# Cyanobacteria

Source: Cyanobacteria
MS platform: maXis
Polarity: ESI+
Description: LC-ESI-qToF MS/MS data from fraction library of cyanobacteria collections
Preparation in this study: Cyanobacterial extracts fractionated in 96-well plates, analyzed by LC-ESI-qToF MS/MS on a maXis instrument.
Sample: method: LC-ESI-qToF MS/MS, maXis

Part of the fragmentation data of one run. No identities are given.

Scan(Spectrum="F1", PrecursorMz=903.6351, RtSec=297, mz=np.array([211.0640,217.0809,229.0805,230.0825,313.1744,314.1775,331.1857,332.1880,617.4004,618.4046]), intensity=np.array([0.045,0.115,0.366,0.041,0.265,0.072,1.000,0.156,0.465,0.118]))

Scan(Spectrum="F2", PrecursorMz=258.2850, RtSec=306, mz=np.array([107.0866,151.1065,167.1416,201.1738,207.1733,216.1030,240.2539,256.1266,256.2621,256.2993]), intensity=np.array([0.447,0.518,0.421,0.430,0.745,0.439,0.439,0.439,1.000,0.412]))

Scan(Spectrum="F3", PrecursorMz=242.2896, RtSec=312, mz=np.array([97.9910,130.9628,142.1212,149.0901,163.9739,186.0724,193.9844,200.8860,203.1093,238.0410]), intensity=np.array([0.746,0.746,0.642,1.000,0.701,0.597,0.657,0.671,0.657,0.671]))

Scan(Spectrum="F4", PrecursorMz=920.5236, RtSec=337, mz=np.array([219.0975,243.1314,287.1539,422.1589,449.2757,638.7777,694.3846,704.7865,758.4547,854.7525]), intensity=np.array([1.000,0.865,0.962,0.904,0.904,0.808,0.846,0.962,0.808,0.962]))

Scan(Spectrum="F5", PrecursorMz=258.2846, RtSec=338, mz=np.array([95.1110,115.0730,119.0883,127.1105,189.0843,189.1637,195.1281,211.0624,256.2618,256.3023]), intensity=np.array([0.565,0.529,0.541,0.612,0.635,0.682,0.694,0.612,1.000,0.965]))

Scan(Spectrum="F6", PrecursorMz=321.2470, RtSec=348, mz=np.array([119.0850,179.0629,206.1244,207.0986,208.9428,255.1119,303.2281,319.1320,319.1620,319.2240]), intensity=np.array([0.179,0.147,0.185,1.000,0.147,0.144,0.312,0.212,0.209,0.179]))

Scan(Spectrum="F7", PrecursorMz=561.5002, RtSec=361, mz=np.array([109.1030,151.1470,159.1165,161.0941,161.1320,165.1610,191.1418,277.2905,289.1518,543.4843]), intensity=np.array([0.763,0.511,0.565,0.656,0.626,0.672,0.756,0.595,0.550,1.000]))

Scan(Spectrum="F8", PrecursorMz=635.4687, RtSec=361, mz=np.array([309.1210,319.1936,320.1966,321.2363,336.1338,337.2069,339.1828,355.2103,617.4440,618.4578]), intensity=np.array([0.116,1.000,0.303,0.228,0.143,0.608,0.143,0.201,0.502,0.164]))

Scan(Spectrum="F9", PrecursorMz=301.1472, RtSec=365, mz=np.array([123.0463,129.0499,162.9764,180.1423,188.9176,222.0032,231.9181,262.1500,281.2366,283.1741]), intensity=np.array([0.803,0.727,0.788,0.864,0.667,0.712,0.651,1.000,0.651,0.651]))

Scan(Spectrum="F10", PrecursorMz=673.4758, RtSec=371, mz=np.array([116.9895,245.1109,257.1078,285.1380,337.2335,341.2065,359.2163,360.2209,361.2256]), intensity=np.array([0.048,0.181,0.069,0.041,0.043,0.140,1.000,0.281,0.086]))

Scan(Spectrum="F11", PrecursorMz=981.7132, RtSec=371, mz=np.array([239.0955,257.1052,335.1885,336.1891,353.1992,371.2051,439.2357,535.3281,667.4447,668.4480]), intensity=np.array([0.800,0.689,1.000,0.191,0.594,0.196,0.352,0.443,0.800,0.286]))

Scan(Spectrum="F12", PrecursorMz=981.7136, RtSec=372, mz=np.array([239.0952,257.1067,335.1869,341.2016,353.1968,354.2063,535.3265,536.3323,667.4427,668.4457]), intensity=np.array([0.988,0.671,1.000,0.322,0.573,0.314,0.438,0.312,0.671,0.342]))

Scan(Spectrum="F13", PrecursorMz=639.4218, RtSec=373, mz=np.array([236.1407,239.0959,275.0755,325.2253,337.2341,342.1551,363.2205,394.2362,618.4277,636.4453]), intensity=np.array([0.778,0.819,0.722,0.903,0.958,1.000,0.819,0.778,0.639,0.681]))

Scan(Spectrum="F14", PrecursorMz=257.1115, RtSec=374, mz=np.array([60.0147,95.0858,119.8332,140.1422,189.1611,225.0960,239.0940,239.1540,255.0768,255.1157]), intensity=np.array([0.101,0.064,0.089,0.073,0.094,0.067,1.000,0.072,0.069,0.078]))

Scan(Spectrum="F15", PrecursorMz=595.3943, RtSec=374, mz=np.array([161.1320,170.0904,239.0971,297.2420,338.2351,405.1349,477.4020,486.2924,509.2625,575.4688]), intensity=np.array([0.553,0.565,0.565,1.000,0.953,0.565,0.565,0.706,0.647,0.777]))

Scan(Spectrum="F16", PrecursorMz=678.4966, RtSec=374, mz=np.array([135.0785,137.0984,239.0878,258.1194,337.2329,341.2160,342.2071,367.2411,368.1246,661.4577]), intensity=np.array([0.290,0.367,0.302,0.390,0.461,0.314,0.438,0.420,0.290,1.000]))

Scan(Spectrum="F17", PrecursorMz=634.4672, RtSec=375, mz=np.array([163.0758,165.1333,235.1340,319.2246,320.2267,321.2031,321.2345,338.2390,450.1969,477.3116]), intensity=np.array([0.049,0.047,0.068,1.000,0.245,0.061,0.069,0.048,0.060,0.054]))

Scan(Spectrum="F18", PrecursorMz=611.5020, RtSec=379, mz=np.array([95.0852,109.1020,155.1093,181.1598,279.2318,297.2413,319.2207,405.3734,469.3482,483.3632]), intensity=np.array([0.137,0.185,0.298,0.133,1.000,0.455,0.151,0.142,0.196,0.175]))

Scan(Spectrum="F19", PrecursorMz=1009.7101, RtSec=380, mz=np.array([205.0799,211.0600,217.0801,335.1900,341.2062,359.2167,381.2002,667.4424,695.4437,696.4474]), intensity=np.array([0.189,0.117,0.120,0.133,0.325,0.291,0.260,0.170,1.000,0.490]))

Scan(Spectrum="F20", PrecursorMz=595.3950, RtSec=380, mz=np.array([169.1232,279.2328,295.2260,297.2415,309.2516,405.3782,406.3759,415.3134,423.3789,593.4800]), intensity=np.array([0.712,1.000,0.485,0.841,0.927,0.761,0.681,0.491,0.473,0.871]))

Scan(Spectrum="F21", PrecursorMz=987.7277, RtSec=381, mz=np.array([211.0641,215.0575,217.0824,341.2075,359.2156,360.2205,669.4490,673.4589,674.4644,675.4641]), intensity=np.array([0.101,0.140,0.172,0.324,1.000,0.359,0.133,0.682,0.209,0.105]))

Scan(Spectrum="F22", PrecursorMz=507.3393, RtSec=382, mz=np.array([128.9617,134.0902,155.0716,192.0985,202.1064,209.1181,335.1731,341.1989,440.3268,505.1463]), intensity=np.array([0.667,0.638,1.000,0.782,0.782,0.710,0.652,0.681,0.768,0.667]))

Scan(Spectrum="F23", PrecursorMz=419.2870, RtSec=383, mz=np.array([95.0879,137.1286,149.0196,182.0653,233.0925,233.1836,293.1656,335.1818,337.2355,338.2422]), intensity=np.array([0.418,0.336,0.329,0.363,0.349,0.336,0.397,0.356,0.343,1.000]))

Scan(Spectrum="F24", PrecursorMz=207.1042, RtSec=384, mz=np.array([114.0314,139.0066,157.0178,168.0956,177.1041,179.0354,181.0556,186.1088,195.0670,195.1133]), intensity=np.array([0.336,0.286,0.311,0.279,0.512,0.293,0.569,1.000,0.304,0.325]))

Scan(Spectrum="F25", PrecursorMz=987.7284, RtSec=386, mz=np.array([217.0806,229.0801,335.1878,341.2065,342.2064,359.2160,360.2187,673.4616,674.4641,677.4339]), intensity=np.array([0.203,0.371,0.060,0.345,0.069,1.000,0.170,0.498,0.240,0.058]))

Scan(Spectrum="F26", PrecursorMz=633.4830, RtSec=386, mz=np.array([207.0989,319.2241,320.2278,337.2347]), intensity=np.array([0.058,1.000,0.167,0.103]))

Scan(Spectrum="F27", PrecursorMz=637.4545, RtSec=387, mz=np.array([207.0960,211.0581,319.2239,320.2278,321.2335,335.1893,336.1983,337.2324,338.2375,341.2060]), intensity=np.array([0.077,0.050,1.000,0.847,0.195,0.047,0.045,0.135,0.095,0.198]))

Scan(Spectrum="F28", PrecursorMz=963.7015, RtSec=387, mz=np.array([335.1905,336.1932,341.2059,353.1985,371.2087,507.2979,631.4226,649.4348,651.4438,655.4478]), intensity=np.array([1.000,0.098,0.457,0.523,0.147,0.311,0.138,0.375,0.145,0.160]))

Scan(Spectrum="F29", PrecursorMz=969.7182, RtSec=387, mz=np.array([229.0802,335.1912,341.2064,342.2089,353.1952,359.2176,650.4398,655.4519,656.4566,657.4570]), intensity=np.array([0.066,0.050,1.000,0.243,0.056,0.195,0.051,0.232,0.172,0.049]))

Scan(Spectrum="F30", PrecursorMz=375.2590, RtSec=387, mz=np.array([105.0513,133.1080,193.0045,195.1255,217.0844,232.0394,291.8214,335.1920,353.1860,373.1656]), intensity=np.array([0.573,0.671,0.549,0.585,0.646,0.573,0.646,0.622,1.000,0.866]))

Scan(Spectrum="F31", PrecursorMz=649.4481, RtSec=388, mz=np.array([207.0994,208.1041,335.1874,336.1904,337.2343,338.2367,353.1989,354.1988,507.2974,631.4232]), intensity=np.array([0.526,0.098,0.213,0.093,1.000,0.218,0.115,0.070,0.090,0.124]))

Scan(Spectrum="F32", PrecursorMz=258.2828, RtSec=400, mz=np.array([127.0386,167.0334,169.1234,176.0096,189.0897,203.1914,216.8554,227.0817,239.2183,256.2624]), intensity=np.array([0.500,0.490,0.470,0.510,0.500,0.470,0.460,0.480,0.460,1.000]))

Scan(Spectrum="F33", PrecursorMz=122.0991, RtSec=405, mz=np.array([54.9992,87.8970,104.0055,105.0575,106.0062,106.0656,107.0744,120.0840,122.0974]), intensity=np.array([0.053,0.056,0.052,0.057,0.064,0.055,0.040,0.062,1.000]))

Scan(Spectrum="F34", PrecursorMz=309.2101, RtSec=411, mz=np.array([117.0737,165.0539,211.0742,236.1382,251.0623,267.2077,291.1860,305.1552,306.2211,307.2194]), intensity=np.array([0.679,0.833,0.679,0.756,0.718,0.795,0.769,1.000,0.897,0.846]))

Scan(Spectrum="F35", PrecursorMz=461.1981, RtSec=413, mz=np.array([153.0901,220.8278,311.3157,313.7044,315.1799,344.8526,356.1177,357.1182,358.1152,459.2695]), intensity=np.array([0.088,0.097,0.099,0.101,0.159,0.108,1.000,0.171,0.139,0.088]))

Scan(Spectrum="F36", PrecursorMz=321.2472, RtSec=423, mz=np.array([155.0020,187.9834,209.1587,218.9389,249.1456,296.0767,304.2339,318.6626,319.1431,319.1793]), intensity=np.array([0.620,0.544,0.532,0.506,0.785,0.519,0.506,0.532,1.000,0.532]))

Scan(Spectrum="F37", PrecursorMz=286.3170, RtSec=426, mz=np.array([90.9723,92.9265,129.0521,139.1074,141.9551,196.0996,200.0688,268.3015,284.2975,284.3303]), intensity=np.array([0.226,0.251,0.231,0.236,0.236,0.241,0.286,0.397,0.452,1.000]))

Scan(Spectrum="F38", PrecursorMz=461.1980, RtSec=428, mz=np.array([187.1466,192.1481,288.9247,308.1939,339.1330,356.1175,357.1175,358.1154,425.3320,459.3448]), intensity=np.array([0.098,0.081,0.085,0.087,0.081,1.000,0.413,0.161,0.144,0.185]))

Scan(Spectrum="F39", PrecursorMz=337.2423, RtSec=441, mz=np.array([135.0809,195.9160,223.1347,226.9413,235.1312,236.1369,250.1015,289.1249,335.1714,335.2186]), intensity=np.array([0.094,0.088,0.092,0.083,1.000,0.106,0.092,0.082,0.191,0.095]))

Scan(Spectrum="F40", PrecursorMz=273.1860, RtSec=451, mz=np.array([104.0806,111.1175,164.1602,188.9205,212.2074,229.2167,230.2193,230.2755,231.2280,254.1910]), intensity=np.array([0.112,0.122,0.147,0.117,0.462,0.297,1.000,0.114,0.183,0.114]))

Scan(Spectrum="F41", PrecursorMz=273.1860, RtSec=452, mz=np.array([114.1378,212.2092,217.1959,229.2173,230.2179,230.2814,231.2211,248.2280,253.2619,271.0760]), intensity=np.array([0.126,0.354,0.124,0.405,1.000,0.119,0.160,0.222,0.119,0.183]))

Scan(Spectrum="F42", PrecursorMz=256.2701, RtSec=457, mz=np.array([130.1238,156.0766,186.0318,187.0049,195.1116,212.1773,237.2404,254.1114,254.1717]), intensity=np.array([0.672,0.705,0.639,0.787,0.574,0.869,1.000,0.639,0.606]))

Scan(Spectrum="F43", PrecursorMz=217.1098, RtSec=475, mz=np.array([137.0238,160.1306,185.0910,185.1235,196.9731,211.0655,215.0882,215.1310]), intensity=np.array([0.849,0.755,0.981,0.981,0.755,1.000,0.981,0.679]))

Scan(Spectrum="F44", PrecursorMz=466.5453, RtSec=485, mz=np.array([219.1007,242.2882,243.1160,285.8816,334.1298,398.8580,424.1694,463.2757,463.7811,464.2693]), intensity=np.array([0.554,0.626,0.723,0.590,0.554,0.530,0.554,0.554,1.000,0.831]))

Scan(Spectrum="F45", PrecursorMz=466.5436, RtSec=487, mz=np.array([220.9459,229.0298,243.9548,321.2399,327.9524,335.1604,386.1660,463.2867,463.7787,464.3049]), intensity=np.array([0.674,0.457,0.489,0.457,0.609,0.457,0.685,1.000,0.891,0.848]))

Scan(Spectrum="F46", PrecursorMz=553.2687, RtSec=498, mz=np.array([120.0422,274.1321,288.9345,331.1671,333.1003,333.1766,419.1906,420.1751,535.8367,551.3569]), intensity=np.array([0.282,0.319,0.261,0.234,0.234,0.277,0.442,0.356,0.239,1.000]))

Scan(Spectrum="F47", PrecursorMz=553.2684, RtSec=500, mz=np.array([250.9609,298.3164,389.1707,415.0777,419.1799,485.3004,488.0137,539.5152,550.6312,551.3535]), intensity=np.array([0.343,0.395,0.256,0.296,0.361,0.308,0.262,0.273,0.320,1.000]))

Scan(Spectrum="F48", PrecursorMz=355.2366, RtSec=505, mz=np.array([101.0432,187.0593,220.9371,288.9214,296.2032,296.2769,297.2900,335.2960,353.1905,353.2642]), intensity=np.array([0.568,0.864,0.853,1.000,0.580,0.568,0.591,0.864,0.568,0.546]))

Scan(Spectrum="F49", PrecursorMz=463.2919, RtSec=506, mz=np.array([219.0948,226.9471,246.9668,337.1855,343.7442,360.1682,389.2499,460.8495,461.3709,463.2923]), intensity=np.array([0.392,0.338,0.369,0.354,0.308,0.377,0.385,0.331,0.292,1.000]))

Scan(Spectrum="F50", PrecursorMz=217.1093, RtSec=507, mz=np.array([123.0659,131.9439,135.9262,141.0033,165.0842,176.1125,177.9742,195.0695,215.1178,217.1060]), intensity=np.array([0.069,0.062,0.067,0.069,0.070,0.110,0.069,0.056,0.046,1.000]))

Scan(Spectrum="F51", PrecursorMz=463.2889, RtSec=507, mz=np.array([90.9779,172.1077,184.1091,199.0283,289.1001,306.2577,393.2133,393.8490,443.3384,444.2944]), intensity=np.array([0.965,0.912,0.719,0.754,0.790,0.737,0.825,0.772,0.825,1.000]))

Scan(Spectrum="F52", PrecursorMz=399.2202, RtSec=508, mz=np.array([62.9846,108.0463,128.1436,207.9194,266.8884,283.0313,307.8654,315.1542,364.3534,397.2323]), intensity=np.array([0.686,0.900,0.814,0.757,0.914,0.700,0.829,0.671,1.000,0.671]))

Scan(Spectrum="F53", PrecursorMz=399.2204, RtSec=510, mz=np.array([117.1361,121.1112,130.1647,200.8269,279.2309,283.1624,303.9117,309.2119,347.1622,364.3387]), intensity=np.array([0.871,0.822,1.000,0.855,0.774,0.758,0.855,0.951,0.774,0.758]))

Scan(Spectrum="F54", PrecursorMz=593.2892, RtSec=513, mz=np.array([282.2903,365.2960,459.2137,460.2608,505.2439,512.0038,533.2504,534.2495,566.2869,573.4083]), intensity=np.array([0.471,0.397,0.388,0.438,1.000,0.471,0.967,0.810,0.397,0.422]))

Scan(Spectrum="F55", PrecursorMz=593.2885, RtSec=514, mz=np.array([184.8932,198.9302,217.0989,378.9096,447.2236,473.2362,525.2982,525.8001,533.2508,534.2462]), intensity=np.array([0.500,0.471,0.461,0.520,0.471,0.559,0.735,0.461,1.000,0.608]))

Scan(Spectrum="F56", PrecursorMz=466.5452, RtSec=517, mz=np.array([129.9691,188.0973,243.9478,330.9158,338.1904,407.6817,447.3112,463.2755,463.7744,464.2795]), intensity=np.array([0.377,0.406,0.420,0.391,0.370,0.355,0.348,0.384,1.000,0.406]))

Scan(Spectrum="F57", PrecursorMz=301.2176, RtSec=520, mz=np.array([121.1002,239.2371,240.2396,253.2523,258.2474,259.2564,276.2608,283.1656,285.1787,299.1183]), intensity=np.array([0.171,0.226,0.332,0.166,1.000,0.295,0.207,0.161,0.166,0.194]))

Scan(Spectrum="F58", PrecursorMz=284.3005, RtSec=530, mz=np.array([97.0992,102.0881,121.8921,170.1294,243.1098,247.2421,254.8066,264.9188,268.3066,282.1685]), intensity=np.array([0.661,1.000,0.814,0.729,0.678,0.712,0.712,0.712,0.712,0.780]))

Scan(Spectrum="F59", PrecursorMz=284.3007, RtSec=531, mz=np.array([113.0812,144.1355,170.0825,189.1500,214.0714,240.9144,243.1747,255.8113,282.1883,282.2862]), intensity=np.array([0.873,0.777,0.714,0.730,0.968,0.682,0.794,0.714,1.000,0.762]))

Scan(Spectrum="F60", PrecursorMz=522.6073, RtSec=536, mz=np.array([220.9397,228.2049,282.3154,320.8650,429.6795,443.1753,485.2912,519.4665,519.5844,520.5870]), intensity=np.array([0.615,0.500,0.500,0.781,0.500,0.521,0.531,0.531,0.510,1.000]))

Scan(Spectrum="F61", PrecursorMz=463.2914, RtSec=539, mz=np.array([141.0721,219.0977,243.9453,262.9207,302.8820,398.9057,421.3214,429.7253,441.0415,461.4050]), intensity=np.array([0.763,0.745,0.837,1.000,0.891,0.782,0.782,0.837,0.873,0.873]))

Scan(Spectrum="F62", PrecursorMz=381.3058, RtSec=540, mz=np.array([107.9664,109.1014,131.0996,157.0803,170.2073,195.1784,252.8693,277.7795,335.0911,369.2598]), intensity=np.array([0.693,0.726,0.790,0.726,0.710,1.000,0.726,0.967,0.919,0.726]))

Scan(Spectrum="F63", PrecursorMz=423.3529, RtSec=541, mz=np.array([135.1203,220.9408,288.9237,301.7544,353.1176,359.1307,405.3329,420.2809,421.2254,421.3571]), intensity=np.array([0.415,0.432,1.000,0.407,0.373,0.415,0.364,0.364,0.585,0.432]))

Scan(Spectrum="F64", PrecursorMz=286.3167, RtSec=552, mz=np.array([125.9240,142.9219,163.0068,173.1068,177.9691,198.9555,229.1229,240.1490,256.2668,268.2920]), intensity=np.array([0.523,0.614,0.455,0.580,0.568,0.489,0.614,0.455,1.000,0.546]))

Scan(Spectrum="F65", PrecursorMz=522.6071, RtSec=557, mz=np.array([181.9606,197.0567,252.8786,270.3213,282.2854,303.2651,475.8029,477.3409,479.2740,507.3406]), intensity=np.array([0.969,0.699,0.715,0.810,0.746,1.000,0.778,0.651,0.810,0.762]))

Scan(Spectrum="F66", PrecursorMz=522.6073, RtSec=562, mz=np.array([241.1555,252.0595,265.9595,297.0941,388.8531,419.2238,445.2476,467.4265,501.8995,520.5558]), intensity=np.array([0.816,0.836,0.836,0.857,0.857,0.877,0.816,0.857,1.000,0.877]))

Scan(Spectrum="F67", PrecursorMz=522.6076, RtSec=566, mz=np.array([184.8907,252.0977,298.1726,306.8960,320.8606,435.8367,482.3770,490.3036,520.3340,520.5940]), intensity=np.array([0.647,0.647,0.721,0.706,0.632,0.794,0.676,0.662,0.662,1.000]))

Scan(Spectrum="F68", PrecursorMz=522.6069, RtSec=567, mz=np.array([133.0896,142.0832,173.1566,269.1304,270.3136,320.8766,388.8414,456.3144,486.2923,519.3054]), intensity=np.array([0.800,0.720,0.733,0.760,0.827,0.680,1.000,0.813,0.774,0.667]))

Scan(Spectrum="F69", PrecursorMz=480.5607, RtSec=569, mz=np.array([166.0934,201.0976,273.1021,291.2298,317.2425,412.2482,422.7275,423.3210,441.2878,443.3053]), intensity=np.array([1.000,0.797,0.830,0.728,0.830,0.797,0.712,0.780,0.712,0.813]))

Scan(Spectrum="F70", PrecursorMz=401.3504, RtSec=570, mz=np.array([105.0729,157.1023,253.2035,357.3109,358.3157,365.3182,383.3299,384.3337,399.2116,399.2456]), intensity=np.array([0.155,0.190,0.163,0.248,0.193,0.473,1.000,0.173,0.173,0.225]))

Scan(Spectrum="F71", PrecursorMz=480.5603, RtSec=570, mz=np.array([103.0537,226.1683,268.3019,271.3259,354.1876,423.3282,436.3353,446.2986,478.2288,478.5378]), intensity=np.array([0.807,0.649,0.720,0.667,0.632,1.000,0.632,0.772,0.702,0.772]))

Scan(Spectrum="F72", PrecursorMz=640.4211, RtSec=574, mz=np.array([226.9553,239.9577,347.0913,439.1620,474.7525,504.8553,541.8292,553.3045,569.3152,637.3979]), intensity=np.array([0.719,0.667,0.825,0.702,1.000,0.842,0.772,0.772,0.737,0.684]))

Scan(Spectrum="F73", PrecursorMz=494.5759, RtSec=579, mz=np.array([158.9729,215.1267,226.9504,234.1570,288.9215,326.1592,349.1745,409.1462,491.2973,492.5470]), intensity=np.array([0.488,0.384,0.896,0.408,0.616,0.360,0.400,0.424,1.000,0.968]))

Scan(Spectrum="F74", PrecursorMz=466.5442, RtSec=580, mz=np.array([158.9693,160.1207,226.9473,280.0399,357.1982,463.2781,463.3070,463.7872,464.2876,464.3194]), intensity=np.array([0.304,0.310,0.403,0.281,0.275,1.000,0.427,0.567,0.427,0.602]))

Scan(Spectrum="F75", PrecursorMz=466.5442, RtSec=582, mz=np.array([181.1186,329.1064,329.2433,330.2520,330.9142,343.2018,397.2316,455.1036,463.7817,464.2986]), intensity=np.array([0.567,0.567,0.734,0.933,0.533,0.545,0.789,0.567,0.622,1.000]))

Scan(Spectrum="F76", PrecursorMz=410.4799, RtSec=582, mz=np.array([97.0972,209.0491,297.7258,320.0991,323.2296,341.2505,361.2755,369.3054,371.1703,410.4739]), intensity=np.array([0.084,0.097,0.099,0.089,0.093,0.105,0.093,0.097,0.134,1.000]))

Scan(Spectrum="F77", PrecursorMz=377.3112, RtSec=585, mz=np.array([133.9842,158.9765,226.9509,264.8960,306.9375,307.8378,333.2752,334.2787,360.0696,375.2514]), intensity=np.array([0.614,0.543,0.814,0.586,0.557,0.643,0.571,0.586,0.757,1.000]))

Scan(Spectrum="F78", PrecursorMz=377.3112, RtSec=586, mz=np.array([129.0586,158.9702,226.9496,271.0728,306.8968,339.2820,340.1844,375.1162,375.1720,375.2508]), intensity=np.array([0.333,0.349,0.403,0.349,0.636,0.349,0.364,0.612,0.442,1.000]))

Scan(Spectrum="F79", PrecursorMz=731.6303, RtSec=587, mz=np.array([226.9520,245.2240,301.1382,361.3089,377.3004,378.3052,609.8907,727.4716,728.4657,729.4661]), intensity=np.array([0.210,0.061,0.059,0.062,1.000,0.292,0.059,0.124,0.128,0.063]))

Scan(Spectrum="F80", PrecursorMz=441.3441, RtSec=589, mz=np.array([181.0774,226.9511,265.9665,328.9264,404.9712,406.7153,437.7753,438.2401,438.7878,439.3361]), intensity=np.array([0.378,0.512,0.386,0.370,0.433,0.346,0.401,0.488,0.528,1.000]))

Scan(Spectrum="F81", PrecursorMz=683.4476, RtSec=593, mz=np.array([163.1469,213.1122,229.1082,316.2052,410.8478,479.3222,613.3386,614.3356,681.3491,683.4376]), intensity=np.array([0.106,0.133,0.106,0.108,0.106,0.110,0.179,0.106,0.131,1.000]))

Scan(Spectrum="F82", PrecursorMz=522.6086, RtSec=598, mz=np.array([129.9966,184.8943,185.8416,270.3113,318.8753,320.8579,341.1695,360.6666,481.3584,519.8296]), intensity=np.array([0.675,0.701,0.636,1.000,0.610,0.896,0.636,0.766,0.636,0.779]))

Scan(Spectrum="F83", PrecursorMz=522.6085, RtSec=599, mz=np.array([121.0981,184.8881,185.0099,232.1275,320.8612,498.7751,519.3065,519.3722,519.8441,520.5847]), intensity=np.array([0.449,0.664,0.458,0.607,0.682,0.449,0.570,0.458,0.439,1.000]))

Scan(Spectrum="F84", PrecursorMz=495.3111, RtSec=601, mz=np.array([158.9616,226.9511,362.9255,379.9342,455.3107,476.3198,492.5461,493.2282,493.2982,493.5393]), intensity=np.array([0.150,1.000,0.212,0.143,0.184,0.156,0.429,0.194,0.168,0.168]))

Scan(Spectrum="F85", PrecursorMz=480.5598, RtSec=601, mz=np.array([133.0876,242.1122,257.3041,266.8895,284.3364,300.6700,374.1913,413.0256,413.2747,441.2874]), intensity=np.array([0.568,0.649,0.784,0.743,0.581,0.541,0.635,0.703,1.000,0.581]))

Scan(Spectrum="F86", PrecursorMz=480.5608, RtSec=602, mz=np.array([226.9596,242.2889,300.0278,326.9006,341.6552,345.9087,392.3187,413.2647,414.2681,478.7817]), intensity=np.array([0.341,0.341,0.311,0.333,0.326,0.311,0.311,1.000,0.778,0.378]))

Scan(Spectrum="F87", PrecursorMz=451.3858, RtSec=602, mz=np.array([135.0808,138.9268,221.9321,312.8870,384.8450,401.2585,413.2723,419.1101,435.2260,437.3503]), intensity=np.array([0.454,0.472,0.454,0.435,0.472,0.463,1.000,0.426,0.463,0.370]))

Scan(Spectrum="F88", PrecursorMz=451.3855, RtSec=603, mz=np.array([213.1811,371.9256,383.8219,393.2093,413.2661,432.3483,448.2576,448.7227,448.7607,449.2041]), intensity=np.array([0.743,0.614,0.729,0.672,1.000,0.629,0.786,0.686,0.714,0.686]))

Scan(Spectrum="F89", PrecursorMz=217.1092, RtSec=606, mz=np.array([133.9844,134.9584,145.0739,189.1257,190.1041,215.0880,215.1259]), intensity=np.array([0.416,0.393,0.427,0.483,0.461,1.000,0.449]))

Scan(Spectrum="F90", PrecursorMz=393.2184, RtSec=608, mz=np.array([149.0219,158.9554,173.0203,218.9237,253.1443,333.2641,391.1893,391.2821]), intensity=np.array([0.768,0.714,1.000,0.893,0.714,0.643,0.804,0.804]))

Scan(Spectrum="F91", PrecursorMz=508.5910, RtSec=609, mz=np.array([165.0177,231.1365,306.8871,442.3064,443.7953,451.7931,475.2816,505.3281,506.4752,506.7978]), intensity=np.array([0.822,0.875,0.786,0.929,0.786,0.840,0.840,0.857,1.000,0.965]))

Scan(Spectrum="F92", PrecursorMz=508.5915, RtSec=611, mz=np.array([140.0763,200.9510,239.9611,252.2715,265.1749,270.3165,306.8887,463.2624,506.3911,506.8300]), intensity=np.array([0.754,0.852,0.754,0.820,0.770,1.000,0.787,0.918,0.803,0.820]))

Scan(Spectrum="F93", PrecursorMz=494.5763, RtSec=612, mz=np.array([226.9539,277.1064,288.9208,362.9192,421.1906,427.2799,455.1249,463.2665,492.3177,492.5464]), intensity=np.array([1.000,0.183,0.188,0.250,0.183,0.213,0.267,0.188,0.429,0.642]))

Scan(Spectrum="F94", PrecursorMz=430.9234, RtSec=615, mz=np.array([134.0925,149.1363,158.9627,184.8931,226.9516,227.9571,333.3221,415.2543,429.1708,429.3155]), intensity=np.array([0.062,0.062,0.097,0.063,1.000,0.077,0.062,0.066,0.092,0.233]))

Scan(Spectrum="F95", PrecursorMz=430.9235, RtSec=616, mz=np.array([158.9633,226.9512,363.9324,393.3562,411.3603,412.3660,428.2290,428.2814,429.3176,429.3677]), intensity=np.array([0.241,1.000,0.131,0.114,0.113,0.173,0.161,0.341,0.241,0.126]))

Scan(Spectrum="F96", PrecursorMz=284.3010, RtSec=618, mz=np.array([111.1152,133.0872,155.9969,160.9071,171.1354,218.9179,227.0609,243.8986,277.0987,282.2752]), intensity=np.array([0.862,0.603,0.655,0.759,0.810,1.000,0.776,0.638,0.914,0.827]))

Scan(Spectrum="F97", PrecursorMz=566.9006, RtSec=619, mz=np.array([158.9644,226.9512,294.9387,362.9267,363.9205,430.9158,532.3922,564.8386,565.3342,565.3785]), intensity=np.array([0.227,0.746,0.358,1.000,0.194,0.661,0.206,0.230,0.215,0.352]))

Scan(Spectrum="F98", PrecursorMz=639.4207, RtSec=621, mz=np.array([150.1350,226.9513,254.9569,265.9639,283.2627,322.2119,326.8801,362.9181,574.8754,637.4541]), intensity=np.array([0.469,1.000,0.469,0.595,0.486,0.486,0.450,0.522,0.477,0.505]))

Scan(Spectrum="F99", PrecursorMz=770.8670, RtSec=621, mz=np.array([158.9628,226.9517,255.0713,362.9268,430.9194,431.9265,498.9023,566.8895,566.9433,634.8794]), intensity=np.array([0.212,1.000,0.183,0.289,0.305,0.180,0.347,0.366,0.199,0.203]))

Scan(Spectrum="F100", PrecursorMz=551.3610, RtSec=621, mz=np.array([144.0740,378.2374,378.8996,399.4837,469.9232,482.2591,487.3525,509.3202,548.3403,551.3595]), intensity=np.array([0.098,0.109,0.091,0.089,0.096,0.102,0.094,0.106,0.117,1.000]))

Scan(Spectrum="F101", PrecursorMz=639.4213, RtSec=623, mz=np.array([129.9878,135.0833,158.9644,174.0327,228.9577,283.2635,446.9048,569.3303,604.3174,637.4552]), intensity=np.array([0.562,0.762,0.612,0.650,0.787,1.000,0.587,0.962,0.650,0.750]))

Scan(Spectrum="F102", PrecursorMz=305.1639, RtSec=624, mz=np.array([67.9091,123.9199,150.0881,160.8088,205.1824,240.9950,263.8962,302.1413,303.1039,303.1395]), intensity=np.array([0.297,0.254,0.283,0.304,0.261,0.297,0.355,0.377,1.000,0.572]))

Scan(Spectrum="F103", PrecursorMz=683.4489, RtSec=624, mz=np.array([133.0827,133.1057,169.0486,257.2300,388.8690,525.3624,536.3264,613.3461,680.4631,680.6240]), intensity=np.array([0.514,0.477,0.403,0.422,0.532,0.523,0.403,1.000,0.459,0.431]))

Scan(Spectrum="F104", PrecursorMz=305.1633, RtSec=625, mz=np.array([211.1065,240.1066,303.1067,305.1589]), intensity=np.array([0.049,0.061,0.089,1.000]))

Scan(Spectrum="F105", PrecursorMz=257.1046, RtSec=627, mz=np.array([135.0803,139.1146,157.0803,177.0783,211.1292,239.1480,255.1882]), intensity=np.array([0.726,0.710,0.677,0.613,0.726,0.645,1.000]))

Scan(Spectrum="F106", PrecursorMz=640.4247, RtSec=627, mz=np.array([158.9679,165.0232,185.0803,200.9511,226.9512,283.2607,301.1839,498.7305,505.1917,637.4686]), intensity=np.array([0.740,0.662,0.610,1.000,0.701,0.584,0.792,0.597,0.597,0.636]))

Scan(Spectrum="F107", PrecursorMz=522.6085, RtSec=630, mz=np.array([184.8887,270.3151,313.2143,320.8660,388.8550,395.7041,455.2818,481.2842,520.3470,520.5822]), intensity=np.array([0.379,0.562,0.333,0.568,0.372,0.346,0.346,0.327,0.477,1.000]))

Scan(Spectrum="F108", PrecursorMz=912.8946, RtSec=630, mz=np.array([158.9665,226.9492,265.9614,301.1698,423.9028,472.9191,494.5649,495.5681,496.5715,619.8607]), intensity=np.array([0.096,0.130,0.136,0.087,0.067,0.065,1.000,0.663,0.242,0.077]))

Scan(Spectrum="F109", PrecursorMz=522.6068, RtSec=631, mz=np.array([308.8869,388.8473,441.2913,475.1832,485.7930,486.8024,489.4319,490.3076,519.8080,520.5807]), intensity=np.array([0.360,0.353,0.627,0.360,0.313,0.300,0.313,0.300,0.313,1.000]))

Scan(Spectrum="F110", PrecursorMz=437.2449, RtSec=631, mz=np.array([142.0906,184.8864,185.8866,305.3154,315.1552,320.8615,434.2223,434.2861,434.7367,435.2431]), intensity=np.array([0.658,0.918,0.904,0.658,0.685,0.644,1.000,0.603,0.644,0.712]))

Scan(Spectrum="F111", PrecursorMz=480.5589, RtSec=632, mz=np.array([254.2897,256.2636,310.2004,313.2857,389.2155,435.0236,437.2514,439.2764,441.2971,442.2986]), intensity=np.array([0.076,0.076,0.078,0.073,0.090,0.071,0.073,0.071,1.000,0.399]))

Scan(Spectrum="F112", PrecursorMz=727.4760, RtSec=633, mz=np.array([158.9620,226.9496,227.1096,252.8767,320.8680,517.3769,592.8174,593.8198,657.3705,686.4331]), intensity=np.array([0.448,0.724,0.419,0.533,1.000,0.429,0.895,0.495,0.819,0.676]))

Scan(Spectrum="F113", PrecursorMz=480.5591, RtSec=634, mz=np.array([226.2523,256.2657,315.1587,345.8993,411.7400,412.7341,441.2971,442.2997,444.7531,477.2256]), intensity=np.array([0.075,0.075,0.071,0.071,0.071,0.072,1.000,0.166,0.077,0.110]))

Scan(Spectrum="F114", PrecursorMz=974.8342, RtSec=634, mz=np.array([226.9501,252.7272,359.8752,362.9254,363.9341,441.3035,465.1969,494.5622,566.8776,702.8678]), intensity=np.array([1.000,0.107,0.103,0.213,0.151,0.163,0.121,0.423,0.128,0.132]))

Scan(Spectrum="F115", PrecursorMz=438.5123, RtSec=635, mz=np.array([129.9900,185.8881,280.9399,284.2958,296.3405,302.1970,369.1262,371.1583,405.2596,435.4049]), intensity=np.array([0.834,0.717,1.000,0.684,0.884,0.834,0.884,0.834,0.684,0.734]))

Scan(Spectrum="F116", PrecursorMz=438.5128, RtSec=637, mz=np.array([171.0003,214.2532,216.9204,243.3025,245.1376,301.1738,316.1526,321.8718,371.1824,433.4303]), intensity=np.array([0.836,0.885,0.623,0.754,0.902,0.672,0.738,1.000,0.722,0.689]))

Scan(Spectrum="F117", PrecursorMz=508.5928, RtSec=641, mz=np.array([173.0809,226.2613,256.3009,407.1731,441.2935,442.3006,451.2235,493.5883,499.8071,505.3340]), intensity=np.array([0.217,0.217,0.221,0.209,1.000,0.413,0.349,0.251,0.221,0.234]))

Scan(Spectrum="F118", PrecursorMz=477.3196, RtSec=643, mz=np.array([162.1264,209.0291,266.2845,349.1825,409.2314,441.2715,441.3092,475.3158,475.7890,477.3130]), intensity=np.array([0.431,0.413,0.431,0.449,0.514,1.000,0.449,0.752,0.486,0.670]))
